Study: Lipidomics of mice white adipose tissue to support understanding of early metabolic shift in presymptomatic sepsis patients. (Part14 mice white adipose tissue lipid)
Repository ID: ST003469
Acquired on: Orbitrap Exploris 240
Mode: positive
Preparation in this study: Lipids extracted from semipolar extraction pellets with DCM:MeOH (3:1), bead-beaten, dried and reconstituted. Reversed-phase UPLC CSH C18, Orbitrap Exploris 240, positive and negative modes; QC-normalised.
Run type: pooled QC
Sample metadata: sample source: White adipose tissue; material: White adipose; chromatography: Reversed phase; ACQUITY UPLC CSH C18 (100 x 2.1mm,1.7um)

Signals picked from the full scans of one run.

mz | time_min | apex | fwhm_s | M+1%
670.468 | 4.37 | 2.4e6 | 4 | 51
878.210 | 4.37 | 1.0e6 | 5 | -
726.531 | 4.38 | 3.0e6 | 4 | 57
850.179 | 4.38 | 2.2e6 | 6 | 85
698.499 | 4.38 | 1.1e6 | 4 | 45
879.210 | 4.38 | 1.0e6 | 5 | 64
763.110 | 4.38 | 1.0e6 | 3 | -
764.106 | 4.38 | 9.3e5 | 6 | -
714.250 | 4.40 | 4.7e6 | 5 | 72
429.089 | 4.40 | 2.2e6 | 14 | -
430.089 | 4.40 | 1.0e6 | 6 | -
864.195 | 4.40 | 7.9e5 | 5 | 71
313.114 | 4.40 | 6.3e5 | 4 | -
818.242 | 4.41 | 3.2e6 | 8 | 71
503.887 | 4.41 | 1.7e6 | 5 | 67
787.106 | 4.41 | 1.1e6 | 5 | 48
431.087 | 4.41 | 5.8e5 | 7 | -
727.143 | 4.42 | 7.5e6 | 7 | 67
783.110 | 4.42 | 4.7e6 | 6 | 69
804.227 | 4.42 | 4.3e6 | 7 | 81
852.230 | 4.42 | 4.3e6 | 5 | 78
788.196 | 4.42 | 2.4e6 | 6 | 78
801.120 | 4.42 | 8.5e5 | 5 | -
768.135 | 4.42 | 7.8e5 | 4 | -
776.194 | 4.42 | 7.7e5 | 5 | 75
769.134 | 4.42 | 7.1e5 | 3 | 36
822.236 | 4.43 | 1.1e6 | 8 | 63
526.410 | 4.43 | 1.0e6 | 5 | 32
767.135 | 4.43 | 9.8e5 | 5 | -
711.112 | 4.43 | 6.1e5 | 8 | -
836.254 | 4.44 | 5.1e6 | 6 | 76
808.223 | 4.44 | 3.4e6 | 9 | 76
745.154 | 4.44 | 3.3e6 | 5 | 73
730.538 | 4.44 | 1.4e6 | 6 | 42
785.148 | 4.44 | 8.8e5 | 10 | -
786.147 | 4.44 | 8.6e5 | 5 | 72
201.112 | 4.44 | 5.7e5 | 6 | -
758.276 | 4.45 | 5.7e6 | 7 | 71
405.373 | 4.45 | 1.4e6 | 5 | 39
734.512 | 4.45 | 1.2e6 | 5 | 42
577.127 | 4.45 | 7.0e5 | 6 | -
426.394 | 4.45 | 6.7e5 | 4 | -
458.384 | 4.45 | 6.4e5 | 5 | -
339.289 | 4.46 | 5.7e5 | 5 | -
422.399 | 4.47 | 1.9e6 | 5 | 22
537.170 | 4.47 | 9.0e5 | 9 | -
706.538 | 4.47 | 5.8e5 | 4 | 40
239.095 | 4.48 | 2.7e6 | 5 | 23
221.084 | 4.48 | 2.6e6 | 5 | -
1028.227 | 4.48 | 2.5e6 | 5 | 83
535.170 | 4.48 | 2.2e6 | 10 | -
447.384 | 4.48 | 1.4e6 | 5 | 29
520.473 | 4.48 | 9.8e5 | 5 | 38
1001.194 | 4.48 | 9.6e5 | 9 | -
553.152 | 4.48 | 6.4e5 | 4 | -
972.164 | 4.49 | 6.5e6 | 9 | 88
580.228 | 4.49 | 3.8e6 | 5 | 49
536.170 | 4.49 | 1.5e6 | 5 | -
926.248 | 4.49 | 1.4e6 | 5 | 83
431.068 | 4.50 | 2.2e6 | 5 | 40
598.504 | 4.50 | 8.1e5 | 4 | 37
573.126 | 4.50 | 6.0e5 | 5 | -
542.442 | 4.50 | 6.0e5 | 4 | 29
424.333 | 4.51 | 1.6e6 | 5 | 33
506.087 | 4.53 | 7.5e5 | 5 | -
423.326 | 4.53 | 6.1e5 | 5 | -
801.552 | 4.54 | 7.8e6 | 5 | 54
822.482 | 4.54 | 3.4e6 | 4 | 54
829.584 | 4.54 | 2.2e6 | 5 | 58
672.131 | 4.54 | 6.4e5 | 29 | 65
843.603 | 4.54 | 5.9e5 | 3 | 63
714.249 | 4.55 | 2.5e6 | 5 | 71
461.436 | 4.55 | 1.4e6 | 4 | 32
836.200 | 4.56 | 2.6e6 | 6 | -
823.605 | 4.56 | 8.8e5 | 5 | 54
1002.194 | 4.56 | 8.2e5 | 10 | 77
751.619 | 4.57 | 3.7e6 | 5 | 43
376.313 | 4.57 | 2.7e6 | 5 | 59
837.200 | 4.57 | 2.6e6 | 5 | 71
203.086 | 4.57 | 1.3e6 | 5 | -
1000.193 | 4.57 | 1.1e6 | 9 | -
762.217 | 4.57 | 1.1e6 | 5 | 75
412.306 | 4.57 | 6.7e5 | 5 | -
227.022 | 4.57 | 6.1e5 | 5 | -
515.409 | 4.57 | 5.9e5 | 4 | -
202.078 | 4.58 | 6.7e6 | 5 | 10
297.082 | 4.58 | 5.6e6 | 5 | 21
356.070 | 4.58 | 2.2e6 | 4 | -
633.092 | 4.58 | 1.8e6 | 5 | 39
300.061 | 4.58 | 1.7e6 | 5 | -
550.445 | 4.58 | 1.4e6 | 4 | 56
281.051 | 4.58 | 1.4e6 | 6 | 17
613.079 | 4.58 | 1.3e6 | 3 | -
225.043 | 4.58 | 9.4e5 | 6 | -
357.067 | 4.58 | 9.1e5 | 7 | 32
555.403 | 4.58 | 8.7e5 | 3 | -
666.450 | 4.58 | 8.2e5 | 5 | -
285.010 | 4.58 | 8.0e5 | 3 | -
897.167 | 4.58 | 7.7e5 | 10 | -
638.179 | 4.58 | 6.7e5 | 5 | -
299.062 | 4.59 | 8.1e6 | 5 | -
355.070 | 4.59 | 5.0e6 | 6 | -
654.210 | 4.59 | 3.0e6 | 5 | 57
613.111 | 4.59 | 2.7e6 | 5 | -
614.111 | 4.59 | 2.0e6 | 4 | -
373.081 | 4.59 | 1.5e6 | 3 | 33
301.059 | 4.59 | 1.3e6 | 5 | -
892.262 | 4.59 | 8.0e5 | 3 | -
554.442 | 4.61 | 5.2e6 | 5 | 38
834.273 | 4.61 | 2.0e6 | 4 | 56
626.180 | 4.61 | 1.7e6 | 4 | 54
898.164 | 4.61 | 8.9e5 | 6 | 41
896.166 | 4.61 | 7.7e5 | 10 | -
778.209 | 4.62 | 2.2e6 | 5 | 68
658.440 | 4.63 | 7.6e5 | 5 | 44
806.243 | 4.64 | 3.6e6 | 6 | 75
490.233 | 4.64 | 3.2e6 | 5 | 43
656.226 | 4.64 | 1.1e6 | 5 | 50
743.174 | 4.66 | 3.8e6 | 6 | 63
653.124 | 4.66 | 1.7e6 | 7 | 58
783.165 | 4.66 | 9.8e5 | 7 | 80
820.258 | 4.66 | 9.6e5 | 5 | 66
855.230 | 4.66 | 6.7e5 | 6 | -
799.140 | 4.66 | 6.0e5 | 6 | 79
554.175 | 4.67 | 1.5e6 | 7 | 47
732.554 | 4.67 | 6.2e5 | 5 | 40
688.491 | 4.69 | 8.0e5 | 5 | 47
580.228 | 4.71 | 2.4e6 | 3 | -
927.251 | 4.71 | 1.4e6 | 4 | 78
926.249 | 4.71 | 1.3e6 | 4 | -
581.104 | 4.71 | 6.4e5 | 3 | -
582.228 | 4.72 | 8.6e5 | 3 | -
535.170 | 4.73 | 1.6e6 | 3 | -
447.118 | 4.75 | 5.9e6 | 8 | 29
268.978 | 4.76 | 7.4e6 | 6 | -
761.210 | 4.76 | 5.6e6 | 6 | -
790.248 | 4.76 | 4.6e6 | 14 | 78
822.279 | 4.76 | 3.8e6 | 10 | -
801.158 | 4.76 | 3.3e6 | 9 | -
227.449 | 4.76 | 2.8e6 | 6 | -
248.059 | 4.76 | 2.6e6 | 6 | -
360.029 | 4.78 | 7.0e6 | 5 | -
297.082 | 4.78 | 6.5e6 | 6 | -
520.139 | 4.78 | 5.4e6 | 5 | -
521.136 | 4.78 | 4.9e6 | 5 | -
341.018 | 4.78 | 4.3e6 | 5 | -
415.037 | 4.78 | 3.7e6 | 6 | -
758.220 | 4.78 | 3.5e6 | 4 | 65
285.010 | 4.79 | 7.6e6 | 5 | -
227.022 | 4.79 | 4.3e6 | 6 | -
827.244 | 4.79 | 3.5e6 | 7 | -
361.026 | 4.79 | 2.4e6 | 5 | -
287.006 | 4.79 | 2.0e6 | 6 | -
281.051 | 4.80 | 6.2e6 | 6 | -
800.161 | 4.80 | 6.0e6 | 8 | -
315.093 | 4.80 | 4.0e6 | 4 | -
837.292 | 4.80 | 3.0e6 | 10 | -
810.261 | 4.81 | 2.2e6 | 8 | -
629.196 | 4.82 | 3.8e6 | 50 | -
308.026 | 4.82 | 3.4e6 | 7 | -
928.250 | 4.84 | 1.6e6 | 4 | -
740.523 | 4.85 | 2.4e6 | 5 | -
653.442 | 4.85 | 2.2e6 | 3 | -
667.176 | 4.85 | 1.9e6 | 6 | -
751.619 | 4.86 | 3.0e6 | 5 | 52
698.498 | 4.86 | 2.9e6 | 3 | -
613.164 | 4.86 | 2.7e6 | 16 | -
388.394 | 4.86 | 1.2e6 | 77 | -
630.194 | 4.87 | 2.7e6 | 36 | -
614.162 | 4.87 | 2.1e6 | 14 | -
376.313 | 4.87 | 1.7e6 | 4 | 57
912.197 | 4.88 | 3.9e6 | 4 | 75
760.528 | 4.88 | 1.6e6 | 8 | 49
573.126 | 4.88 | 1.5e6 | 4 | -
850.253 | 4.88 | 1.2e6 | 5 | -
940.226 | 4.88 | 7.5e5 | 3 | -
448.118 | 4.89 | 9.3e5 | 5 | -
580.228 | 4.89 | 9.0e5 | 3 | -
852.240 | 4.89 | 7.9e5 | 8 | -
624.520 | 4.90 | 1.2e6 | 5 | -
778.537 | 4.93 | 7.9e5 | 4 | -
764.106 | 4.94 | 1.2e6 | 4 | -
758.276 | 4.94 | 9.5e5 | 9 | -
608.465 | 4.94 | 9.5e5 | 6 | 52
732.245 | 4.94 | 7.6e5 | 13 | 74
783.110 | 4.95 | 3.1e6 | 7 | 66
764.271 | 4.95 | 1.3e6 | 4 | -
655.104 | 4.95 | 7.3e5 | 5 | 46
822.147 | 4.95 | 6.3e5 | 6 | 80
788.196 | 4.96 | 1.9e6 | 5 | 66
804.228 | 4.96 | 1.7e6 | 5 | 68
762.541 | 4.96 | 9.3e5 | 12 | -
466.426 | 4.96 | 6.0e5 | 4 | -
728.144 | 4.96 | 6.0e5 | 8 | -
704.212 | 4.97 | 7.9e6 | 50 | 50
712.528 | 4.97 | 5.9e5 | 7 | -
430.653 | 4.98 | 8.3e5 | 5 | 66
801.161 | 4.99 | 2.4e6 | 6 | 80
645.477 | 4.99 | 1.5e6 | 5 | 87
730.245 | 4.99 | 1.4e6 | 10 | 62
752.548 | 4.99 | 5.9e5 | 3 | -
692.465 | 5.00 | 6.8e5 | 7 | 39
503.108 | 5.02 | 7.7e6 | 5 | 48
612.164 | 5.02 | 4.4e6 | 16 | -
579.197 | 5.02 | 1.0e6 | 8 | 58
595.136 | 5.02 | 9.8e5 | 7 | 50
615.163 | 5.02 | 7.7e5 | 7 | 45
686.182 | 5.04 | 1.8e6 | 5 | 63
624.255 | 5.05 | 2.6e6 | 5 | 61
864.232 | 5.05 | 2.4e6 | 12 | 68
867.230 | 5.05 | 7.7e5 | 12 | -
716.522 | 5.05 | 6.8e5 | 8 | 45
878.249 | 5.07 | 6.1e5 | 10 | 59
744.175 | 5.07 | 5.8e5 | 3 | -
818.243 | 5.08 | 3.9e6 | 5 | 74
596.223 | 5.08 | 2.5e6 | 12 | 51
656.190 | 5.08 | 2.5e6 | 5 | 59
896.166 | 5.08 | 1.1e6 | 12 | 77
878.570 | 5.08 | 6.5e5 | 6 | 57
554.175 | 5.09 | 2.0e6 | 74 | -
912.197 | 5.10 | 3.4e6 | 6 | 74
940.227 | 5.11 | 1.0e6 | 5 | 89
727.142 | 5.11 | 7.0e5 | 7 | -
566.213 | 5.12 | 4.6e6 | 5 | 56
866.231 | 5.12 | 1.4e6 | 12 | -
850.178 | 5.12 | 1.2e6 | 4 | 70
1000.196 | 5.12 | 1.1e6 | 8 | 96
555.176 | 5.12 | 1.0e6 | 73 | -
968.260 | 5.12 | 9.9e5 | 6 | 97
972.164 | 5.13 | 5.5e6 | 8 | 93
822.146 | 5.13 | 5.3e6 | 5 | 76
878.203 | 5.13 | 1.3e6 | 5 | 82
411.383 | 5.13 | 7.1e5 | 5 | -
668.465 | 5.14 | 4.5e6 | 6 | 43
1028.227 | 5.14 | 1.6e6 | 8 | 102
675.543 | 5.14 | 1.1e6 | 6 | 51
853.231 | 5.14 | 1.0e6 | 11 | -
610.185 | 5.14 | 6.3e5 | 6 | 41
819.171 | 5.14 | 5.9e5 | 6 | 83
852.232 | 5.16 | 1.0e6 | 12 | -
595.137 | 5.17 | 4.8e6 | 5 | 54
672.218 | 5.17 | 1.8e6 | 5 | 64
655.195 | 5.17 | 8.9e5 | 5 | -
728.284 | 5.17 | 8.7e5 | 5 | 62
579.105 | 5.17 | 5.9e5 | 6 | 59
700.253 | 5.18 | 1.6e6 | 5 | 69
628.494 | 5.18 | 5.7e5 | 5 | 43
577.217 | 5.19 | 7.8e5 | 5 | 44
518.160 | 5.19 | 7.0e5 | 5 | 44
535.170 | 5.20 | 7.0e6 | 6 | 48
552.197 | 5.20 | 3.9e6 | 6 | 48
624.520 | 5.20 | 1.5e6 | 5 | 41
517.160 | 5.20 | 1.2e6 | 6 | -
910.277 | 5.20 | 7.0e5 | 7 | 80
754.538 | 5.21 | 2.6e6 | 8 | 48
778.538 | 5.21 | 1.1e6 | 6 | 53
854.208 | 5.21 | 9.0e5 | 5 | 80
686.512 | 5.21 | 7.1e5 | 14 | 56
982.313 | 5.22 | 8.6e5 | 5 | 90
926.249 | 5.23 | 7.3e6 | 5 | 83
900.560 | 5.23 | 6.4e5 | 6 | 54
383.331 | 5.23 | 6.2e5 | 5 | 35
736.528 | 5.24 | 3.5e6 | 9 | 44
707.112 | 5.26 | 7.4e5 | 4 | 65
718.481 | 5.27 | 3.4e6 | 6 | 46
678.507 | 5.28 | 1.1e6 | 7 | 55
508.473 | 5.28 | 6.7e5 | 7 | 24
471.381 | 5.28 | 6.1e5 | 5 | 35
449.399 | 5.30 | 3.5e6 | 5 | 29
738.304 | 5.30 | 2.5e6 | 5 | 63
466.425 | 5.30 | 2.1e6 | 5 | 31
522.488 | 5.30 | 1.7e6 | 6 | 46
714.214 | 5.30 | 1.3e6 | 6 | 67
668.177 | 5.30 | 9.8e5 | 7 | -
211.206 | 5.30 | 7.9e5 | 5 | -
494.457 | 5.31 | 1.5e6 | 6 | 44
431.388 | 5.31 | 1.4e6 | 5 | 33
788.196 | 5.32 | 5.0e6 | 4 | 70
780.553 | 5.32 | 1.5e6 | 6 | 53
823.147 | 5.32 | 6.9e5 | 5 | -
203.081 | 5.32 | 6.3e5 | 5 | -
829.106 | 5.32 | 6.3e5 | 5 | 64
767.135 | 5.33 | 8.1e6 | 7 | 69
818.242 | 5.33 | 7.6e6 | 7 | 72
745.154 | 5.33 | 5.1e6 | 5 | 73
667.177 | 5.33 | 1.0e6 | 7 | -
822.147 | 5.33 | 7.7e5 | 7 | -
824.146 | 5.33 | 6.1e5 | 6 | 54
673.168 | 5.34 | 2.6e6 | 6 | -
674.166 | 5.34 | 1.9e6 | 6 | 58
764.106 | 5.34 | 1.2e6 | 5 | -
380.331 | 5.34 | 8.7e5 | 5 | 25
655.104 | 5.34 | 6.9e5 | 5 | -
738.542 | 5.35 | 2.3e6 | 14 | 40
462.147 | 5.36 | 2.2e6 | 7 | 35
701.559 | 5.36 | 2.2e6 | 6 | 47
804.553 | 5.40 | 3.8e6 | 7 | 48
716.522 | 5.40 | 5.8e5 | 5 | -
856.209 | 5.41 | 7.5e5 | 4 | -
732.243 | 5.41 | 7.3e5 | 9 | -
854.569 | 5.43 | 2.4e6 | 6 | 71
910.272 | 5.43 | 1.1e6 | 6 | 65
429.089 | 5.43 | 1.1e6 | 8 | -
940.229 | 5.44 | 5.4e6 | 8 | 89
671.182 | 5.44 | 4.3e6 | 5 | -
726.305 | 5.44 | 4.1e6 | 6 | 61
672.179 | 5.44 | 3.9e6 | 5 | -
203.086 | 5.44 | 2.7e6 | 6 | -
954.241 | 5.44 | 2.0e6 | 6 | -
373.099 | 5.44 | 1.5e6 | 7 | -
956.243 | 5.44 | 1.4e6 | 6 | 71
933.127 | 5.44 | 1.3e6 | 6 | 78
308.026 | 5.44 | 8.6e5 | 6 | -
225.043 | 5.44 | 7.8e5 | 7 | -
281.052 | 5.44 | 7.4e5 | 6 | -
758.278 | 5.44 | 7.1e5 | 9 | -
696.254 | 5.44 | 6.9e5 | 6 | -
712.291 | 5.45 | 7.1e6 | 6 | 58
445.120 | 5.45 | 5.3e6 | 6 | 42
577.126 | 5.45 | 4.8e6 | 5 | 60
691.172 | 5.45 | 4.1e6 | 6 | 45
926.250 | 5.45 | 4.0e6 | 7 | 84
299.062 | 5.45 | 3.4e6 | 6 | 23
268.978 | 5.45 | 1.8e6 | 5 | -
684.454 | 5.45 | 1.7e6 | 6 | -
285.009 | 5.45 | 1.5e6 | 5 | -
685.259 | 5.45 | 1.5e6 | 5 | -
686.255 | 5.45 | 1.5e6 | 5 | -
684.256 | 5.45 | 1.4e6 | 6 | -
655.220 | 5.45 | 1.4e6 | 5 | 45
373.081 | 5.45 | 8.7e5 | 6 | -
221.084 | 5.45 | 6.9e5 | 6 | -
968.260 | 5.46 | 6.5e6 | 6 | 85
832.294 | 5.46 | 2.8e6 | 14 | -
704.523 | 5.46 | 2.4e6 | 9 | 41
610.184 | 5.46 | 1.4e6 | 6 | 54
675.200 | 5.46 | 1.3e6 | 4 | 63
759.207 | 5.46 | 9.8e5 | 3 | -
359.029 | 5.46 | 8.5e5 | 5 | -
227.451 | 5.46 | 6.6e5 | 6 | -
697.254 | 5.47 | 1.8e6 | 6 | -
955.243 | 5.47 | 1.5e6 | 6 | -
1003.267 | 5.47 | 1.4e6 | 7 | -
711.268 | 5.48 | 1.3e6 | 6 | -
820.281 | 5.48 | 1.1e6 | 7 | -
706.482 | 5.48 | 6.2e5 | 5 | -
1000.267 | 5.49 | 1.9e6 | 7 | 75
745.261 | 5.50 | 1.8e6 | 33 | -
746.260 | 5.50 | 1.5e6 | 41 | 39
837.621 | 5.51 | 7.0e5 | 4 | 48
781.556 | 5.53 | 7.8e5 | 6 | -
1028.227 | 5.56 | 1.5e6 | 6 | 90
1000.195 | 5.56 | 1.5e6 | 5 | 89
804.265 | 5.57 | 4.1e6 | 18 | 78
876.560 | 5.57 | 3.4e6 | 5 | 59
972.164 | 5.57 | 3.3e6 | 6 | 87
517.903 | 5.57 | 2.0e6 | 6 | 71
788.197 | 5.57 | 1.8e6 | 5 | 74
730.246 | 5.57 | 1.4e6 | 21 | 71
599.503 | 5.57 | 6.5e5 | 5 | 27
701.559 | 5.57 | 6.0e5 | 12 | 44
745.154 | 5.58 | 5.9e6 | 5 | 73
767.135 | 5.58 | 5.8e6 | 6 | 71
783.110 | 5.58 | 5.1e6 | 6 | 75
741.195 | 5.58 | 3.4e6 | 6 | 62
859.533 | 5.58 | 8.8e5 | 5 | 53
804.227 | 5.59 | 7.4e6 | 6 | 74
754.538 | 5.59 | 2.6e6 | 7 | 48
727.143 | 5.59 | 1.5e6 | 5 | 52
896.167 | 5.60 | 7.8e5 | 10 | -
897.167 | 5.61 | 8.3e5 | 6 | 72
712.527 | 5.64 | 5.7e5 | 23 | -
694.481 | 5.65 | 4.2e6 | 7 | 46
788.269 | 5.66 | 5.5e6 | 5 | 76
926.251 | 5.66 | 3.3e6 | 7 | 89
670.505 | 5.66 | 6.6e5 | 6 | 49
760.206 | 5.66 | 5.7e5 | 7 | 75
730.538 | 5.67 | 8.2e6 | 8 | 44
759.204 | 5.67 | 6.6e5 | 6 | -
938.213 | 5.67 | 5.7e5 | 8 | -
672.166 | 5.69 | 1.4e6 | 9 | 57
939.213 | 5.69 | 6.9e5 | 10 | -
954.243 | 5.70 | 5.0e6 | 6 | 78
877.160 | 5.70 | 2.9e6 | 6 | 85
933.127 | 5.70 | 2.7e6 | 7 | 85
917.150 | 5.70 | 2.1e6 | 6 | 92
640.232 | 5.70 | 1.1e6 | 9 | 56
1000.269 | 5.71 | 1.3e6 | 7 | 95
902.575 | 5.73 | 2.5e6 | 6 | -
830.569 | 5.74 | 3.9e6 | 12 | 65
698.500 | 5.74 | 1.8e6 | 5 | 51
754.563 | 5.75 | 2.0e6 | 5 | 57
726.532 | 5.75 | 7.4e5 | 5 | -
903.578 | 5.76 | 1.4e6 | 7 | 33
744.196 | 5.76 | 6.7e5 | 6 | -
762.506 | 5.76 | 6.1e5 | 6 | -
202.078 | 5.77 | 5.8e6 | 6 | 12
687.245 | 5.77 | 2.2e6 | 5 | -
554.442 | 5.77 | 2.0e6 | 5 | 43
203.086 | 5.77 | 1.2e6 | 13 | -
